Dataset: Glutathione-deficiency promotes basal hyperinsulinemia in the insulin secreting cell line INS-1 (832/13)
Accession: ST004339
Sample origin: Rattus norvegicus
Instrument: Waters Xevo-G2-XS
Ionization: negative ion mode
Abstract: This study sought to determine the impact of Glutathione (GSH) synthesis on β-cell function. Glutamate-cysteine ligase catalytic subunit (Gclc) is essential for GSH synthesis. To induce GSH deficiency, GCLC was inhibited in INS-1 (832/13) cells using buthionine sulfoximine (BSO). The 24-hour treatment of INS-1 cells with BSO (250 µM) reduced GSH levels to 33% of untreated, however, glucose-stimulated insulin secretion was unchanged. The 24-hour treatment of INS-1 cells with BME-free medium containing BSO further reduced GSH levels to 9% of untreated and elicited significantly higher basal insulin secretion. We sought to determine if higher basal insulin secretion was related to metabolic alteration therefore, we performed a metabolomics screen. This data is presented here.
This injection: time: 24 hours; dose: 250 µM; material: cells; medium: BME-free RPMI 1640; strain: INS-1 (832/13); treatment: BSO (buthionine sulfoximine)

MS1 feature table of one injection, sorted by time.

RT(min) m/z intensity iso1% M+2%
4.85 384.089 1.1e4 15 -
4.85 671.261 6.1e3 37 -
4.86 603.231 2.1e4 29 11
4.86 735.259 2.0e4 - -
4.86 1049.284 1.1e4 38 38
4.86 573.225 8.2e3 31 17
4.86 644.259 7.7e3 35 -
4.86 538.222 7.2e3 - -
4.86 767.208 7.0e3 31 53
4.86 490.184 6.6e3 - -
4.86 600.225 5.9e3 - -
4.86 564.221 3.4e4 24 8
4.86 335.068 3.2e4 11 11
4.86 1033.309 2.2e4 37 32
4.86 603.236 2.1e4 29 11
4.86 541.209 2.0e4 24 9
4.86 526.218 5.4e3 - -
4.87 773.227 3.1e4 28 23
4.87 321.052 5.3e3 - -
4.88 513.374 9.4e3 - -
4.88 588.207 5.7e3 28 -
4.89 475.411 5.7e4 7 -
4.89 475.587 2.0e4 - -
4.89 475.693 1.0e4 - -
4.89 244.621 1.5e4 - -
4.89 177.033 6.4e3 - -
4.90 207.079 5.3e4 8 4
4.90 242.828 4.7e4 - -
4.90 193.064 4.4e4 8 4
4.90 242.624 4.0e4 - -
4.90 79.956 2.6e4 - -
4.90 235.077 4.0e4 10 -
4.91 106.980 7.0e3 - -
4.92 181.995 8.0e4 5 8
4.93 497.794 6.4e4 - -
4.93 757.530 4.9e4 - -
4.93 128.034 5.2e3 - -
4.93 552.222 8.5e4 17 -
4.93 1099.341 7.8e4 - -
4.93 562.118 5.4e4 16 -
4.93 499.583 2.6e4 - -
4.93 519.153 2.2e4 - -
4.93 1101.338 1.9e4 - -
4.93 779.238 1.1e4 - -
4.93 130.086 8.4e3 - -
4.94 1003.263 6.3e4 33 18
4.94 295.049 2.1e4 - -
4.94 376.151 1.9e4 - -
4.94 341.076 1.7e4 - -
4.94 505.081 1.7e4 - -
4.94 423.079 1.5e4 - -
4.94 683.160 9.8e3 - -
4.94 297.045 7.4e3 - -
4.94 765.164 7.0e3 - -
4.94 849.149 5.8e3 - -
4.94 483.321 5.4e4 - -
4.94 826.190 4.2e4 - -
4.94 401.300 3.6e4 - -
4.94 827.183 2.3e4 - -
4.94 1095.157 2.0e4 - -
4.94 587.085 1.8e4 - -
4.94 1013.152 1.6e4 31 -
4.94 931.152 1.3e4 33 -
4.94 257.057 8.4e3 - -
4.94 198.073 5.8e3 - -
4.94 201.024 5.7e3 - -
4.94 847.172 5.6e3 - -
4.95 999.084 5.0e4 27 -
4.95 917.079 4.9e4 23 -
4.95 835.077 4.7e4 22 -
4.95 565.344 4.3e4 - -
4.95 1071.196 3.9e4 - -
4.95 753.073 3.2e4 19 -
4.95 1153.201 1.7e4 - -
4.95 647.365 1.5e4 - -
4.95 669.086 1.2e4 - -
4.95 671.070 1.0e4 - -
4.95 1187.052 5.8e3 - -
4.95 1081.087 4.8e4 27 -
4.95 1164.096 1.3e4 - -
4.95 961.166 6.8e3 - -
4.95 478.973 5.9e3 - -
4.96 642.980 6.5e4 13 -
4.96 710.969 2.5e4 14 -
4.96 560.976 2.4e4 13 9
4.96 1158.965 1.6e4 29 -
4.96 628.965 1.4e4 - -
4.96 994.958 9.2e3 28 -
4.96 112.984 8.9e3 - -
4.96 413.000 6.9e3 - -
4.96 1062.943 5.5e3 - -
4.96 1058.127 1.8e4 48 -
4.96 1076.966 1.6e4 29 -
4.96 374.144 1.2e4 16 -
4.96 577.003 9.6e3 - -
4.96 942.965 9.2e3 - -
4.96 926.970 8.8e3 - -
4.96 263.013 8.7e3 - -
4.96 1144.953 6.5e3 - -
4.96 778.958 6.2e3 - -
4.97 276.991 7.2e4 7 -
4.97 1139.131 4.4e4 31 -
4.97 1038.983 3.6e4 26 -
4.97 874.976 3.4e4 20 10
4.97 792.971 3.1e4 18 -
4.97 1090.976 2.5e4 26 13
4.97 59.014 1.9e4 - -
4.97 1008.972 1.7e4 26 26
4.97 194.988 1.3e4 - -
4.97 1024.967 9.6e3 - -
4.97 328.984 9.0e3 - -
4.97 1173.984 7.9e3 50 -
4.97 362.981 6.5e3 - -
4.97 778.971 5.9e3 - -
4.97 956.980 3.8e4 22 -
4.97 889.995 2.6e4 - -
4.97 741.003 1.2e4 - -
4.97 658.997 1.0e4 - -
4.97 1024.973 9.6e3 - -
4.97 860.956 7.3e3 - -
4.97 808.988 6.8e3 - -
4.97 920.004 5.6e3 - -
4.98 1120.987 3.0e4 31 -
4.98 210.006 1.0e4 - -
4.98 1004.983 8.1e3 - -
4.98 526.986 7.0e3 - -
4.98 128.003 6.5e3 - -
4.98 1188.963 5.9e3 - -
4.98 922.980 5.7e3 - -
4.98 1136.004 2.8e4 - -
4.98 291.178 1.5e4 - -
4.98 1188.977 6.7e3 - -
4.98 906.008 5.4e3 - -
4.99 223.170 6.0e4 - -
4.99 292.010 5.0e4 23 -
4.99 375.014 1.8e4 - -
4.99 1026.016 6.1e3 - -
5.00 455.228 3.9e4 - -
5.00 905.012 2.1e4 - -
5.00 537.440 1.2e4 - -
5.00 1086.984 9.8e3 - -
5.01 862.007 6.7e3 - -
5.01 608.989 9.2e3 - -
5.01 920.007 6.7e3 - -
5.02 537.250 8.0e4 - -
5.02 852.018 2.6e4 - -
5.02 1168.991 1.1e4 37 -
5.02 359.996 8.5e3 - -
5.02 328.979 7.2e3 - -
5.02 1181.036 5.5e3 - -
5.03 388.391 2.3e4 - -
5.03 1137.007 1.2e4 - -
5.03 1040.984 7.8e3 - -
5.04 441.998 1.2e4 - -
5.04 1084.012 5.8e3 - -
5.04 590.999 2.9e4 - -
5.04 836.996 2.1e4 - -
5.04 1001.006 1.8e4 40 -
5.04 1055.000 1.2e4 - -
5.04 771.016 8.8e3 - -
5.05 388.226 5.1e4 - -
5.05 783.310 2.5e4 - -
5.05 470.535 1.8e4 - -
5.05 306.201 1.6e4 - -
5.05 701.507 1.4e4 - -
5.05 328.983 8.8e3 - -
5.05 731.011 7.1e3 - -
5.05 1099.028 6.4e3 - -
5.05 540.022 6.2e3 - -
5.05 1190.016 5.4e3 - -
5.07 672.992 5.0e4 14 -
5.07 698.023 4.8e4 16 -
5.07 616.017 4.8e4 - -
5.07 534.017 4.5e4 17 -
5.07 452.012 4.1e4 - -
5.07 370.009 3.6e4 - -
5.07 754.993 3.2e4 17 -
5.07 288.007 2.7e4 - -
5.07 837.002 2.5e4 - -
5.07 919.001 2.2e4 28 -
5.07 1083.008 1.5e4 - -
5.07 1165.015 1.4e4 - -
5.07 689.011 1.2e4 - -
5.07 206.004 1.2e4 - -
5.07 1190.034 1.1e4 - -
5.07 935.024 8.9e3 - -
5.07 525.006 5.5e3 - -
5.08 780.024 2.6e4 - -
5.08 944.024 1.7e4 - -
5.08 1026.034 1.3e4 34 -
5.08 124.000 9.6e3 - -
5.08 675.021 8.0e3 - -
5.08 1040.975 8.5e3 - -
5.08 1070.017 6.9e3 - -
5.09 1179.029 5.9e4 - -
5.09 1017.027 7.2e3 - -
5.09 401.093 5.3e3 - -
5.10 1098.028 1.8e4 - -
5.10 1184.010 8.8e3 - -
5.10 1108.017 8.7e3 55 -
5.10 853.020 8.5e3 - -
5.10 865.327 1.5e4 - -
5.10 608.985 9.5e3 - -
5.10 1190.021 7.8e3 - -
5.10 868.036 6.2e3 - -
5.10 757.021 6.1e3 - -
5.10 965.054 5.4e3 - -
5.11 281.106 7.1e3 - -
5.12 1194.045 8.3e4 - -
5.12 785.030 5.2e4 15 -
5.12 947.346 9.1e3 - -
5.12 1152.024 8.1e3 36 -
5.12 251.097 6.6e3 - -
5.12 1084.005 6.3e3 - -
5.12 1097.025 7.5e4 - -
5.12 867.035 4.3e4 - -
5.12 1113.046 3.2e4 - -
5.12 1016.024 2.1e4 - -
5.12 1180.036 1.7e4 40 -
5.12 622.020 8.2e3 - -
5.12 1102.003 7.6e3 - -
5.12 658.992 5.8e3 - -
5.13 539.020 3.9e4 - -
5.13 1031.044 3.5e4 - -
5.13 225.025 1.6e4 - -
5.13 511.017 7.7e3 - -
5.13 801.054 6.4e3 - -
5.14 552.279 1.6e4 - -
5.14 1054.994 1.0e4 - -
5.14 1114.052 7.5e3 - -
5.14 1181.021 5.8e3 - -
5.14 1196.051 6.4e3 - -
5.15 1122.991 1.2e4 - -
5.15 307.027 6.6e4 7 -
5.15 1151.022 2.6e4 - -
5.15 862.025 9.4e3 - -
5.15 893.111 8.8e3 - -
5.15 622.027 8.3e3 - -
5.15 1026.019 7.4e3 - -
5.15 1166.028 5.9e3 - -
5.16 1128.058 1.7e4 - -
5.16 853.013 7.1e3 - -
5.16 710.962 6.1e3 - -
5.16 965.054 6.0e3 - -
5.16 1168.982 7.6e3 - -
5.16 719.045 6.7e3 - -
5.17 263.096 5.6e3 - -
5.17 797.560 8.4e4 - -
5.17 716.802 6.5e4 - -
5.17 879.588 4.1e4 - -
5.17 552.703 3.8e4 - -
5.17 1195.049 2.7e4 - -
5.17 797.695 2.3e4 - -
5.17 882.054 2.1e4 26 -
5.17 634.819 1.7e4 - -
5.17 593.018 8.7e3 - -
5.17 1043.643 8.2e3 - -
5.17 716.314 5.4e3 - -
5.17 879.728 5.4e3 - -
5.18 797.181 4.4e4 - -
5.18 534.019 1.2e4 - -
5.18 868.039 7.0e3 - -
5.18 1040.978 8.8e3 - -
5.19 636.042 3.8e4 - -
5.19 472.035 1.5e4 - -
5.19 1180.030 1.5e4 - -
5.19 786.034 9.1e3 - -
5.19 1168.999 7.8e3 - -
5.19 1032.046 6.8e3 - -
5.19 147.067 5.6e3 - -
5.20 56.853 5.4e3 - -
5.20 1043.379 8.3e4 - -
5.20 718.045 4.0e4 - -
5.20 390.032 1.1e4 - -
5.20 78.884 7.7e3 - -
5.20 1019.994 6.1e3 - -
5.21 1125.393 4.4e4 - -
5.21 961.617 2.7e4 - -
5.21 698.016 1.3e4 - -
5.21 1017.022 6.5e3 - -
5.21 1196.041 6.3e3 - -
5.21 935.015 5.9e3 - -
5.22 225.025 1.5e4 - -
5.22 771.011 6.0e3 - -
5.23 1026.005 7.7e3 - -
5.23 1166.022 5.7e3 - -
5.23 1191.000 5.6e3 - -
5.23 1183.005 2.5e4 - -
5.23 1122.985 1.3e4 33 -
5.23 1040.988 1.0e4 - -
5.23 1168.992 9.7e3 41 54
5.23 944.012 8.0e3 - -
5.23 649.005 5.8e3 - -
5.24 1101.003 2.5e4 - -
5.24 1019.000 2.3e4 28 19
5.24 936.997 1.9e4 22 -
5.24 854.995 1.4e4 29 20
5.24 690.989 1.3e4 - -
5.24 772.991 1.2e4 - -
5.24 1086.990 9.1e3 47 -
5.24 526.980 6.5e3 - -
5.24 444.980 5.6e3 - -
5.24 1054.002 3.3e4 40 10
5.24 223.292 1.0e4 - -
5.24 862.003 8.2e3 - -
5.25 1120.988 2.4e4 27 -
5.25 1004.988 7.8e3 48 -
5.25 1160.986 6.6e3 - -
5.25 1119.993 5.8e3 - -
5.25 1188.976 5.3e3 - -
5.25 956.978 3.4e4 24 21
5.25 874.977 3.3e4 19 12
5.25 1038.984 3.0e4 - -
5.25 972.998 1.3e4 - -
5.25 291.178 1.0e4 - -
5.25 955.986 9.5e3 - -
5.25 996.988 9.3e3 - -
5.25 1078.987 8.0e3 35 -
5.25 1071.981 6.8e3 64 -
5.25 1037.989 6.5e3 63 -
5.25 1153.990 5.5e3 70 -
5.25 360.001 5.3e3 - -
5.26 1090.974 5.7e4 23 10
5.26 1172.979 5.1e4 27 12
5.26 591.020 3.6e4 15 -
5.26 792.971 3.2e4 17 9
5.26 1158.962 2.9e4 29 -
5.26 710.967 2.4e4 18 -
5.26 832.981 1.2e4 23 -
5.26 866.977 1.0e4 - -
5.26 873.984 1.0e4 - -
5.26 1024.976 8.9e3 - -
5.26 907.974 8.9e3 32 -
5.26 989.978 7.9e3 - -
5.26 1106.976 7.6e3 - -
5.26 779.996 5.7e3 - -
5.26 427.016 6.1e4 10 -
5.26 509.018 6.0e4 12 -
5.26 492.987 5.1e4 11 -
5.26 1008.971 4.5e4 22 14
5.26 942.981 1.2e4 - -
5.26 750.976 1.1e4 22 -
5.26 791.980 1.1e4 - -
5.26 1062.945 1.0e4 32 -
5.26 914.982 9.8e3 30 -
5.26 967.967 6.5e3 - -
5.26 1083.968 5.6e3 - -
5.26 1049.968 5.5e3 51 -
5.27 345.013 5.6e4 8 4
5.27 410.985 5.2e4 9 -
5.27 1076.959 3.0e4 26 -
5.27 926.967 2.7e4 24 23
5.27 994.956 2.5e4 22 -
5.27 263.010 1.9e4 - -
5.27 495.002 1.4e4 - -
5.27 825.972 1.1e4 24 -
5.27 560.975 3.6e4 13 8
5.27 628.964 1.5e4 - -
5.27 784.971 1.2e4 - -
5.27 860.975 1.1e4 - -
5.27 743.970 1.1e4 - -
5.27 844.956 1.1e4 43 -
5.27 396.970 1.0e4 - -
5.27 778.983 1.0e4 - -
5.27 1144.950 9.4e3 - -
5.27 696.971 8.5e3 - -
5.27 709.973 7.8e3 - -
5.27 818.965 7.7e3 - -
5.27 919.958 7.2e3 51 -
5.27 777.961 6.5e3 - -
5.27 837.960 6.2e3 - -
5.27 885.964 6.0e3 45 -
5.27 859.966 5.9e3 - -
5.27 918.992 5.8e3 - -
5.27 736.960 5.7e3 - -
5.27 953.949 5.5e3 - -
5.28 912.950 1.4e4 25 -
5.28 844.964 1.1e4 41 -
5.28 478.972 1.0e4 - -
5.28 546.960 6.1e3 - -
5.28 762.958 5.8e3 - -
5.28 846.977 5.4e3 - -
5.28 733.033 5.4e3 - -
5.28 328.983 1.8e4 - -
5.28 141.291 1.5e4 - -
5.28 405.016 1.4e4 - -
5.28 487.018 1.3e4 - -
5.28 413.000 1.2e4 - -
5.28 569.022 1.1e4 - -
5.28 980.940 8.5e3 - -
5.28 651.025 8.4e3 - -
5.28 614.980 5.7e3 - -
5.29 830.950 6.1e3 - -
5.29 323.012 1.9e4 - -
5.29 330.997 8.4e3 - -
5.29 359.996 5.5e3 - -
5.30 600.028 1.0e4 - -
5.30 586.015 8.8e3 - -
5.30 442.128 7.9e3 - -
5.30 668.017 6.8e3 - -
